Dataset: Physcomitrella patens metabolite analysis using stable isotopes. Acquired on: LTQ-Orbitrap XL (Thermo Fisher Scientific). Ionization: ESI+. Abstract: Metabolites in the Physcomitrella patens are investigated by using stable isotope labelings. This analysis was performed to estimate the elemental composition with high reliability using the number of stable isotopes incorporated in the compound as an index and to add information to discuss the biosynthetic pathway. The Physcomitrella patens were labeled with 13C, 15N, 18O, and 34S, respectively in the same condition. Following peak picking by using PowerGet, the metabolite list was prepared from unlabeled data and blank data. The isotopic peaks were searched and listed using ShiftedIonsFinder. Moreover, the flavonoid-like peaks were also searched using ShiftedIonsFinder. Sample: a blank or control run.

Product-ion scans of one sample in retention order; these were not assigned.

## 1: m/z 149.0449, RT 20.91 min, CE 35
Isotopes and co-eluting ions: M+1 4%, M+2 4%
Ion m/z	relative abundance
107.1411	0.02
121.1615	0.06
131.0654	0.03
133.0334	1.00

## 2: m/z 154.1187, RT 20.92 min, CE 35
Ion m/z	relative abundance
71.1020	0.12
91.9411	0.17
109.9326	1.00
113.1293	0.78
114.0100	0.14
127.0446	0.20
136.1631	0.47
137.0842	0.18
140.0897	0.09
145.0034	0.10

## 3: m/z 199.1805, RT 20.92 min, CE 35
Ion m/z	relative abundance
74.0718	0.73
116.9892	0.08
123.0613	0.03
127.0059	0.02
153.0404	0.03
156.9527	0.03
158.0749	1.00
163.1204	0.03
181.1173	0.18
183.8786	0.02

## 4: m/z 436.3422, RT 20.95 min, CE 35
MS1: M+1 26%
Ion m/z	relative abundance
390.3826	0.19
391.0178	1.00

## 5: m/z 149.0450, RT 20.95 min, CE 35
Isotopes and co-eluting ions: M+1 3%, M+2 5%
Ion m/z	relative abundance
121.0636	0.06
131.0724	0.03
132.9938	1.00

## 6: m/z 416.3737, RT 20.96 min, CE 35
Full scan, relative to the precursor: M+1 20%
Ion m/z	relative abundance
162.0888	0.08
202.1075	0.94
216.2771	0.12
328.9105	0.07
353.0048	0.10
358.9335	0.05
371.1090	1.00
375.9907	0.04
380.0184	0.06
393.4437	0.06

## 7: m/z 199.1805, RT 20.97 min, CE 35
Ion m/z	relative abundance
74.0470	0.76
100.0676	0.21
157.9672	1.00
163.1616	0.02
181.0931	0.16

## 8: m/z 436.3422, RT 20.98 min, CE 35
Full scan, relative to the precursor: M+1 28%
Ion m/z	relative abundance
390.3498	0.16
391.0371	1.00
392.0659	0.08
394.2162	0.02

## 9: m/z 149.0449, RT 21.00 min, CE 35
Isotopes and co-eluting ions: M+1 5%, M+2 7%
Ion m/z	relative abundance
107.0425	0.02
121.1338	0.04
133.0633	1.00

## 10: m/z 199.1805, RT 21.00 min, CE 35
Ion m/z	relative abundance
74.0508	0.70
100.1066	0.30
139.1645	0.03
152.9476	0.02
157.9774	1.00
162.9738	0.02
181.1246	0.17
184.1777	0.03

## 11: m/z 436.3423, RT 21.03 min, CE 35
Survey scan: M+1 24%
Ion m/z	relative abundance
373.0571	0.03
391.0096	1.00

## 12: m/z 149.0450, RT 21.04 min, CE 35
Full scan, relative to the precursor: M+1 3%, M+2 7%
Ion m/z	relative abundance
131.1601	0.02
133.0301	1.00
